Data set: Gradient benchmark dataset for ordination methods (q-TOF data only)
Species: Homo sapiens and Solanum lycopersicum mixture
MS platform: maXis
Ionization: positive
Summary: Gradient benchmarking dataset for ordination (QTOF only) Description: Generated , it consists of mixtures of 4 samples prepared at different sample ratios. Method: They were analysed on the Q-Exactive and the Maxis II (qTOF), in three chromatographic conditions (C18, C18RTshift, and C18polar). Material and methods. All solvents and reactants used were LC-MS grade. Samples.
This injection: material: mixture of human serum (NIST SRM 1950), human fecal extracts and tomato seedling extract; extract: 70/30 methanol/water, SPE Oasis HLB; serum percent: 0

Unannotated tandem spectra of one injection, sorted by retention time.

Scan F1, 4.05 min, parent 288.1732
strong [above 20% of base peak]: 135.044; 138.091. weak [below 5%]: 112.076; 121.104; 131.048; 136.046; 139.096; 153.112; 161.058.

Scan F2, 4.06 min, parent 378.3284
strong [above 20% of base peak]: 305.295; 332.306. medium [5-20%]: 95.061; 306.302; 333.308; 334.321. weak [below 5%]: 109.065; 119.059; 122.079; 137.062; 145.105; 171.116; 240.266; 252.266; 303.280; 317.303; 332.259; 335.326.

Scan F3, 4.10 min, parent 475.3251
strong [above 20% of base peak]: 109.100; 119.084; 123.115; 131.085; 145.100; 147.116; 149.096; 149.130; 161.133; 165.089; 173.136; 177.165; 187.147; 191.142; 199.152; 201.163; 205.159; 219.176; 255.211; 262.256; 273.222; 414.342.

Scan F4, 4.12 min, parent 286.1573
strong [above 20% of base peak]: 135.044; 143.049; 201.055. medium [5-20%]: 115.053; 159.046; 171.044; 173.060; 202.058. weak [below 5%]: 144.051; 172.047.

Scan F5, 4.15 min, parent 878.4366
strong [above 20% of base peak]: 308.126. medium [5-20%]: 309.129; 326.138.

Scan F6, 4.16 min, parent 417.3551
strong [above 20% of base peak]: 95.084; 107.085; 109.100; 129.070; 133.100; 135.116; 145.100; 147.116; 149.134; 155.086; 157.102; 159.116; 161.132; 169.101; 199.146; 201.164; 211.148; 251.183; 253.196; 255.212; 381.316; 415.285.

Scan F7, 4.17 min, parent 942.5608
strong [above 20% of base peak]: 260.160; 290.083; 359.137; 387.132; 472.228; 500.215; 501.219; 613.306. medium [5-20%]: 143.119; 171.114; 183.150; 187.109; 188.119; 211.143; 291.086; 359.236; 473.225; 614.304; 753.359; 841.475; 912.496; 913.493.

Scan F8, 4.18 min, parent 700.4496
strong [above 20% of base peak]: 308.127. medium [5-20%]: 168.102; 253.115; 267.012; 309.132; 326.134; 398.240; 399.240; 411.222; 413.282; 415.284; 425.064; 631.336. weak [below 5%]: 135.118; 183.106; 286.139; 310.150; 349.107; 416.292; 451.260; 457.331; 656.471.

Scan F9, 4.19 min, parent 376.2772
strong [above 20% of base peak]: 147.116; 209.129; 218.130; 275.176; 292.202; 293.189; 302.186; 357.278. medium [5-20%]: 121.100; 133.100; 135.117; 145.101; 149.133; 161.134; 175.148; 187.150; 201.165; 208.147; 219.119; 229.191; 303.189; 339.268.

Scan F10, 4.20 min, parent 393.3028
strong [above 20% of base peak]: 302.187; 376.260; 377.264. medium [5-20%]: 209.126; 275.178; 292.205; 293.185. weak [below 5%]: 91.058; 137.092; 159.111; 160.121; 161.132; 181.125; 210.127; 218.126; 227.135; 274.188; 294.191; 303.187; 319.245; 337.257; 358.250.

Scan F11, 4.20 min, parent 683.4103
strong [above 20% of base peak]: 398.241; 399.247. medium [5-20%]: 131.086; 189.131; 243.090; 245.081; 378.150; 379.162; 431.224; 475.198. weak [below 5%]: 162.112; 177.053; 274.282; 287.199; 303.195; 388.128; 470.366.

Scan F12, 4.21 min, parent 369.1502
strong [above 20% of base peak]: 145.028; 177.055. medium [5-20%]: 117.033; 136.051; 137.059; 146.033; 149.060; 161.060; 178.058; 221.061; 225.092; 253.086; 285.111. weak [below 5%]: 89.037; 151.075; 162.062; 175.074; 219.066; 254.090.

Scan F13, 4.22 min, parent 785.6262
strong [above 20% of base peak]: 357.279; 358.283. medium [5-20%]: 321.256; 339.270; 340.272; 375.288; 415.281. weak [below 5%]: 135.117; 147.119; 161.131; 175.149; 195.136; 207.136; 215.179; 235.168; 247.170; 249.189; 261.187; 359.289; 376.291; 391.115; 416.281.

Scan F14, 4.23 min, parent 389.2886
strong [above 20% of base peak]: 119.083; 173.131; 215.180; 325.253; 326.251. medium [5-20%]: 107.086; 133.102; 135.119; 145.102; 147.115; 161.132; 199.146; 201.165; 211.151; 213.163; 225.163; 231.176; 243.177; 295.209; 307.237; 335.239; 353.247.

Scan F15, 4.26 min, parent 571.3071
strong [above 20% of base peak]: 201.054; 286.144; 287.150. medium [5-20%]: 109.104; 111.078; 112.076; 116.071; 127.023; 142.940; 145.065; 145.102; 174.063; 219.125; 285.127; 287.110; 288.143; 344.171; 384.172; 435.244; 465.243; 501.207; 569.272.

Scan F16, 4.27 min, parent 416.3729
strong [above 20% of base peak]: 413.266; 414.272. medium [5-20%]: 161.137; 173.133; 199.153; 215.180; 255.209. weak [below 5%]: 107.085; 133.100; 159.115; 175.148; 207.140; 211.146; 213.163; 241.194; 273.221; 274.224; 310.257; 397.311; 398.334; 399.340; 414.170.

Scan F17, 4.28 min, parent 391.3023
strong [above 20% of base peak]: 145.101; 149.132; 199.148; 201.164; 213.164; 215.180; 309.258; 310.262; 337.254; 355.264. medium [5-20%]: 107.084; 133.101; 147.116; 159.117; 161.132; 173.132; 185.132; 187.148; 227.180; 245.154; 319.243; 356.267.

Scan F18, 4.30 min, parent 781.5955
strong [above 20% of base peak]: 309.258; 337.253; 355.263; 356.268; 373.275; 374.277; 391.286. medium [5-20%]: 310.262; 338.259; 392.287. weak [below 5%]: 145.101; 149.130; 215.179; 245.154; 247.171; 255.173; 319.242; 327.268; 357.273; 375.285; 389.231; 393.263.

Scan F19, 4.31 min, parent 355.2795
strong [above 20% of base peak]: 145.101; 146.104; 147.117; 149.132; 161.135; 199.146; 201.164; 309.259. medium [5-20%]: 93.070; 107.085; 119.085; 131.085; 133.100; 135.116; 157.097; 159.117; 171.122; 185.137; 200.156; 213.160; 225.160; 259.172.

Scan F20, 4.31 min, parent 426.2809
strong [above 20% of base peak]: 149.095; 285.243; 286.242. medium [5-20%]: 103.077; 161.133; 171.087; 171.122; 173.130; 189.122; 209.194; 211.203; 229.216; 230.218; 247.226; 254.251; 271.173. weak [below 5%]: 98.981; 109.102; 145.099; 149.945; 199.115; 424.357.

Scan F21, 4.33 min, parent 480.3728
strong [above 20% of base peak]: 149.096; 175.111; 184.076; 189.128; 203.143; 206.103; 309.260; 462.343. medium [5-20%]: 93.070; 121.103; 156.065; 170.083; 176.111; 195.002; 204.089; 207.108; 209.140; 324.289; 342.301; 355.267; 444.333; 477.321.

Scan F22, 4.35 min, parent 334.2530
strong [above 20% of base peak]: 86.095; 112.077; 123.043. medium [5-20%]: 121.103; 140.106; 149.056; 154.120; 208.038; 210.192; 219.141; 222.214; 223.200; 224.195; 237.121; 277.112; 292.098; 316.230.

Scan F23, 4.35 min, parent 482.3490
strong [above 20% of base peak]: 145.102; 149.095; 175.110; 189.127; 190.134; 206.106; 309.254; 355.268. medium [5-20%]: 93.070; 105.073; 149.130; 150.101; 163.108; 184.079; 186.074; 199.150; 201.161; 203.142; 297.126; 300.305; 324.287; 337.255.

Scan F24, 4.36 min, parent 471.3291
strong [above 20% of base peak]: 91.055; 107.086; 121.097; 129.140; 135.082; 163.146; 165.097; 173.122; 175.147; 177.126; 184.074; 184.122; 196.059; 201.165; 205.124; 256.227; 283.086; 285.239; 333.237; 435.267; 436.281; 468.374.

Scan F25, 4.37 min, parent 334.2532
strong [above 20% of base peak]: 86.094; 123.044. medium [5-20%]: 112.075; 124.047; 140.107; 149.057; 224.196. weak [below 5%]: 105.069; 107.046; 123.017; 131.046; 137.059; 139.112; 156.135; 163.076; 168.137; 182.155; 202.173; 225.199; 231.140; 249.149; 250.149.

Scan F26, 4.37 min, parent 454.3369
strong [above 20% of base peak]: 137.058; 165.088; 173.131; 294.245; 413.263. medium [5-20%]: 109.101; 123.115; 133.103; 135.117; 141.065; 147.082; 149.098; 149.128; 159.115; 168.100; 177.093; 177.165; 207.103; 248.236; 284.230; 342.097; 454.334.

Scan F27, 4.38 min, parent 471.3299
strong [above 20% of base peak]: 95.086; 108.085; 123.118; 145.099; 146.060; 159.119; 165.096; 178.050; 179.142; 184.077; 196.063; 197.137; 207.101; 219.135; 237.111; 409.171; 410.178; 427.219; 433.243; 445.221; 446.240; 463.242.

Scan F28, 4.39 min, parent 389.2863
strong [above 20% of base peak]: 145.100; 147.116; 159.117; 197.132; 199.148; 211.148; 213.165; 307.243; 325.253; 335.238; 353.249. medium [5-20%]: 105.069; 119.085; 133.100; 148.120; 157.101; 161.133; 185.133; 215.180; 229.159; 326.259; 371.259.

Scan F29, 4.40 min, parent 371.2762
strong [above 20% of base peak]: 145.101; 147.116; 199.148; 213.164; 268.263; 325.254. medium [5-20%]: 133.101; 157.099; 159.119; 161.134; 171.121; 187.149; 197.131; 201.164; 211.146; 223.143; 243.136; 269.268; 307.239; 326.256; 335.238; 353.247.

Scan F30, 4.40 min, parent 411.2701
strong [above 20% of base peak]: 167.093; 171.115; 197.126; 213.165; 318.277; 377.288; 395.300. medium [5-20%]: 95.085; 123.078; 156.080; 157.099; 168.101; 175.111; 179.107; 185.135; 201.163; 225.166; 350.296; 353.251; 354.253; 359.274; 375.129.
